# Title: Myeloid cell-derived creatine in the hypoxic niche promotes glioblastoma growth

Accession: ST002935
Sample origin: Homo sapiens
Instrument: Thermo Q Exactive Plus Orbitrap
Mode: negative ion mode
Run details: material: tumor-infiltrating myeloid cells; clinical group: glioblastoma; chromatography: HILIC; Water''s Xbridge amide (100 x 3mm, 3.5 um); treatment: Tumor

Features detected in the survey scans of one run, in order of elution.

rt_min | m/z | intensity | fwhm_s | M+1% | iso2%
15.70 | 178.9783 | 2.6e4 | 46 | - | -
15.70 | 396.9094 | 2.5e4 | 94 | - | -
15.70 | 196.9844 | 2.1e4 | 34 | - | -
15.73 | 119.0492 | 3.0e4 | 30 | - | -
15.73 | 187.0099 | 2.6e4 | 22 | - | -
15.73 | 155.0463 | 2.5e4 | 56 | - | -
15.73 | 140.9717 | 1.7e4 | 20 | - | -
15.76 | 148.0616 | 7.9e4 | 66 | - | -
15.76 | 145.0871 | 2.7e4 | 62 | - | -
15.76 | 90.0452 | 1.8e4 | 30 | - | -
15.80 | 130.0420 | 3.4e4 | 78 | - | -
15.80 | 159.1027 | 3.1e4 | 64 | - | -
15.80 | 120.0166 | 2.6e4 | 46 | - | -
15.80 | 130.0591 | 2.5e4 | 40 | - | -
15.80 | 358.9406 | 2.4e4 | 14 | - | -
15.86 | 297.2438 | 3.7e4 | 78 | - | -
15.86 | 143.0544 | 3.2e4 | 112 | - | -
15.86 | 198.9903 | 2.9e4 | 22 | - | -
15.90 | 223.0825 | 3.1e4 | 32 | - | -
15.90 | 86.0252 | 2.5e4 | 48 | - | -
15.90 | 94.0299 | 2.0e4 | 24 | - | -
15.93 | 119.0307 | 1.8e5 | 32 | - | -
15.93 | 60.0199 | 6.9e4 | 22 | - | -
15.93 | 313.9312 | 3.1e4 | 38 | - | -
15.96 | 111.0087 | 2.3e4 | 14 | - | -
15.96 | 138.0197 | 1.7e4 | 14 | - | -
16.00 | 198.9757 | 4.6e4 | 30 | - | -
16.00 | 110.8989 | 2.5e4 | 20 | - | -
16.00 | 194.9886 | 1.7e4 | 12 | - | -
16.03 | 119.0433 | 3.8e4 | 30 | - | -
16.03 | 241.0306 | 2.5e4 | 58 | - | -
16.03 | 102.0277 | 2.2e4 | 20 | - | -
16.03 | 99.0085 | 2.2e4 | 18 | - | -
16.03 | 87.0202 | 2.2e4 | 60 | - | -
16.03 | 269.2487 | 2.1e4 | 14 | - | -
16.06 | 260.9757 | 2.5e4 | 48 | - | -
16.06 | 123.9020 | 1.8e4 | 16 | - | -
16.06 | 227.2018 | 1.4e4 | 10 | - | -
16.10 | 412.8834 | 3.5e4 | 50 | - | -
16.10 | 374.9273 | 2.1e4 | 26 | - | -
16.13 | 320.0479 | 2.9e4 | 44 | - | -
16.13 | 108.0454 | 1.7e4 | 18 | - | -
16.16 | 100.0403 | 2.6e4 | 36 | - | -
16.16 | 96.0091 | 2.4e4 | 50 | - | -
16.16 | 145.0870 | 2.3e4 | 38 | - | -
16.16 | 96.9439 | 2.0e4 | 52 | - | -
16.16 | 77.0156 | 1.9e4 | 26 | - | -
16.16 | 144.0126 | 1.5e4 | 12 | - | -
16.20 | 115.0594 | 8.8e4 | 138 | - | -
16.23 | 141.0112 | 4.2e4 | 72 | - | -
16.23 | 151.0514 | 2.9e4 | 52 | - | -
16.23 | 89.0471 | 2.8e4 | 50 | - | -
16.27 | 119.0308 | 2.3e5 | 54 | - | -
16.27 | 184.9856 | 2.5e4 | 28 | - | -
16.27 | 123.0565 | 2.4e4 | 16 | - | -
16.27 | 187.0099 | 2.4e4 | 38 | - | -
16.30 | 91.0313 | 7.2e4 | 40 | - | -
16.30 | 109.0043 | 2.4e4 | 62 | - | -
16.30 | 376.9453 | 2.2e4 | 46 | - | -
16.30 | 140.9717 | 1.7e4 | 12 | - | -
16.33 | 119.0708 | 7.3e4 | 22 | - | -
16.33 | 233.9786 | 3.5e4 | 46 | - | -
16.33 | 123.9888 | 3.3e4 | 16 | - | -
16.33 | 99.0086 | 2.3e4 | 20 | - | -
16.33 | 138.0561 | 1.8e4 | 24 | - | -
16.37 | 236.9923 | 6.1e4 | 237 | - | -
16.37 | 171.0664 | 4.1e4 | 12 | - | -
16.37 | 266.0896 | 2.2e4 | 38 | - | -
16.37 | 99.0199 | 2.1e4 | 24 | - | -
16.37 | 396.9815 | 2.1e4 | 10 | - | -
16.37 | 88.9883 | 1.9e4 | 28 | - | -
16.40 | 222.0983 | 1.6e4 | 14 | - | -
16.43 | 119.9469 | 3.1e4 | 14 | - | -
16.43 | 307.0802 | 3.1e4 | 102 | - | -
16.43 | 174.0409 | 2.2e4 | 34 | - | -
16.43 | 301.4835 | 2.1e4 | 18 | - | -
16.43 | 220.9959 | 2.1e4 | 26 | - | -
16.43 | 325.1847 | 1.8e4 | 16 | - | -
16.47 | 374.9160 | 1.8e4 | 24 | - | -
16.50 | 202.0296 | 6.4e4 | 16 | - | -
16.50 | 336.9594 | 1.9e4 | 16 | - | -
16.53 | 87.0454 | 3.0e4 | 50 | - | -
16.53 | 327.1146 | 2.5e4 | 68 | - | -
16.53 | 84.0094 | 2.2e4 | 24 | - | -
16.53 | 60.0045 | 1.9e4 | 58 | - | -
16.53 | 102.0277 | 1.5e4 | 18 | - | -
16.57 | 204.0265 | 2.6e4 | 40 | - | -
16.57 | 94.0387 | 2.1e4 | 34 | - | -
16.60 | 94.9251 | 6.3e4 | 22 | - | -
16.60 | 159.0299 | 2.1e4 | 16 | - | -
16.63 | 118.9999 | 8.8e4 | 52 | - | -
16.63 | 92.9279 | 7.3e4 | 40 | - | -
16.63 | 203.0297 | 4.8e4 | 76 | - | -
16.63 | 292.9461 | 2.6e4 | 20 | - | -
16.63 | 196.9842 | 2.5e4 | 14 | - | -
16.63 | 168.0780 | 2.5e4 | 30 | - | -
16.63 | 170.0461 | 2.3e4 | 16 | - | -
16.67 | 625.1895 | 1.1e5 | 10 | - | -
16.67 | 89.0234 | 8.6e4 | 40 | - | -
16.67 | 91.0313 | 7.0e4 | 32 | - | -
16.67 | 136.0405 | 3.2e4 | 88 | - | -
16.67 | 125.0245 | 2.9e4 | 30 | - | -
16.67 | 178.9780 | 2.5e4 | 48 | - | -
16.67 | 128.0379 | 2.5e4 | 16 | - | -
16.67 | 478.9838 | 2.2e4 | 34 | - | -
16.67 | 95.9802 | 2.1e4 | 16 | - | -
16.67 | 96.9599 | 2.0e4 | 20 | - | -
16.67 | 151.0401 | 1.8e4 | 14 | - | -
16.70 | 311.1690 | 3.7e4 | 104 | - | -
16.70 | 118.9886 | 3.6e4 | 34 | - | -
16.70 | 75.0282 | 1.9e4 | 18 | - | -
16.70 | 90.0458 | 1.3e4 | 16 | - | -
16.73 | 143.9916 | 2.9e4 | 50 | - | -
16.73 | 273.0100 | 2.1e4 | 20 | - | -
16.73 | 308.0831 | 1.5e4 | 12 | - | -
16.77 | 128.0718 | 4.1e4 | 247 | - | -
16.77 | 72.9932 | 3.2e4 | 30 | - | -
16.77 | 168.0432 | 3.0e4 | 30 | - | -
16.77 | 242.1763 | 2.7e4 | 98 | - | -
16.77 | 149.0608 | 2.5e4 | 16 | - | -
16.77 | 215.0150 | 2.5e4 | 12 | - | -
16.77 | 155.0464 | 2.0e4 | 18 | - | -
16.77 | 119.0548 | 1.5e4 | 16 | - | -
16.80 | 78.9592 | 8.1e4 | 92 | - | -
16.80 | 119.0809 | 3.8e4 | 88 | - | -
16.80 | 211.9312 | 2.9e4 | 52 | - | -
16.80 | 127.0401 | 2.3e4 | 28 | - | -
16.80 | 236.9532 | 1.8e4 | 18 | - | -
16.83 | 268.9014 | 3.0e4 | 32 | - | -
16.83 | 227.2016 | 2.8e4 | 44 | - | -
16.87 | 338.9892 | 2.1e5 | 142 | - | -
16.87 | 87.0203 | 3.1e4 | 34 | - | -
16.87 | 86.0252 | 2.9e4 | 30 | - | -
16.87 | 94.0298 | 2.3e4 | 40 | - | -
16.87 | 222.9680 | 2.3e4 | 22 | - | -
16.87 | 412.8834 | 1.9e4 | 22 | - | -
16.90 | 60.0199 | 5.4e4 | 12 | - | -
16.90 | 144.0124 | 3.8e4 | 40 | - | -
16.90 | 119.0203 | 2.6e4 | 58 | - | -
16.90 | 120.0165 | 2.6e4 | 36 | - | -
16.93 | 184.9857 | 2.3e4 | 20 | - | -
16.97 | 140.0353 | 2.1e4 | 12 | - | -
17.00 | 158.9950 | 3.3e4 | 24 | - | -
17.00 | 120.0566 | 2.3e4 | 24 | - | -
17.00 | 187.0099 | 2.3e4 | 30 | - | -
17.00 | 301.0003 | 2.2e4 | 16 | - | -
17.00 | 99.0084 | 1.7e4 | 14 | - | -
17.03 | 159.1027 | 4.1e4 | 62 | - | -
17.03 | 396.9092 | 2.7e4 | 18 | - | -
17.03 | 164.0355 | 2.0e4 | 20 | - | -
17.07 | 91.0312 | 6.9e4 | 14 | - | -
17.07 | 234.9755 | 3.2e4 | 92 | - | -
17.07 | 339.9929 | 2.4e4 | 38 | - | -
17.07 | 144.0456 | 2.3e4 | 44 | - | -
17.07 | 96.0091 | 1.8e4 | 44 | - | -
17.10 | 119.0707 | 7.6e4 | 16 | - | -
17.10 | 136.8631 | 6.1e4 | 24 | - | -
17.10 | 110.8989 | 2.6e4 | 44 | - | -
17.10 | 212.9281 | 2.2e4 | 14 | - | -
17.10 | 157.0618 | 2.0e4 | 36 | - | -
17.13 | 123.9888 | 2.3e4 | 78 | - | -
17.13 | 116.9287 | 1.9e4 | 14 | - | -
17.13 | 175.0978 | 1.7e4 | 16 | - | -
17.17 | 119.0008 | 8.3e4 | 28 | - | -
17.17 | 215.0150 | 2.3e4 | 30 | - | -
17.17 | 356.1038 | 2.3e4 | 28 | - | -
17.17 | 197.0931 | 2.3e4 | 26 | - | -
17.17 | 99.0085 | 2.1e4 | 16 | - | -
17.17 | 173.1183 | 2.0e4 | 14 | - | -
17.17 | 236.9531 | 2.0e4 | 12 | - | -
17.20 | 119.0308 | 2.0e5 | 66 | - | -
17.20 | 287.9117 | 2.5e4 | 16 | - | -
17.20 | 197.9939 | 1.9e4 | 16 | - | -
17.23 | 91.0313 | 7.6e4 | 26 | - | -
17.23 | 119.0490 | 4.0e4 | 20 | - | -
17.23 | 118.9888 | 3.7e4 | 84 | - | -
17.23 | 167.0238 | 2.7e4 | 62 | - | -
17.23 | 178.9780 | 2.7e4 | 32 | - | -
17.23 | 140.0353 | 2.5e4 | 26 | - | -
17.23 | 90.0453 | 1.6e4 | 18 | - | -
17.27 | 118.8990 | 4.9e4 | 30 | - | -
17.27 | 84.0094 | 2.5e4 | 42 | - | -
17.30 | 358.9410 | 1.9e4 | 16 | - | -
17.30 | 335.0519 | 1.9e4 | 20 | - | -
17.33 | 295.0258 | 7.4e4 | 14 | - | -
17.33 | 253.9782 | 4.7e4 | 20 | - | -
17.33 | 119.0449 | 2.0e4 | 26 | - | -
17.33 | 159.9924 | 1.4e4 | 24 | - | -
17.37 | 485.1993 | 4.5e4 | 10 | - | -
17.37 | 203.0297 | 3.6e4 | 62 | - | -
17.37 | 110.8990 | 2.5e4 | 30 | - | -
17.37 | 125.0434 | 2.1e4 | 44 | - | -
17.37 | 109.0043 | 2.1e4 | 36 | - | -
17.37 | 222.9680 | 2.0e4 | 24 | - | -
17.37 | 95.9802 | 1.9e4 | 18 | - | -
17.40 | 175.0013 | 4.9e4 | 104 | - | -
17.40 | 130.0420 | 3.9e4 | 108 | - | -
17.40 | 276.9375 | 2.8e4 | 16 | - | -
17.40 | 151.0401 | 2.2e4 | 38 | - | -
17.44 | 100.0402 | 2.3e4 | 34 | - | -
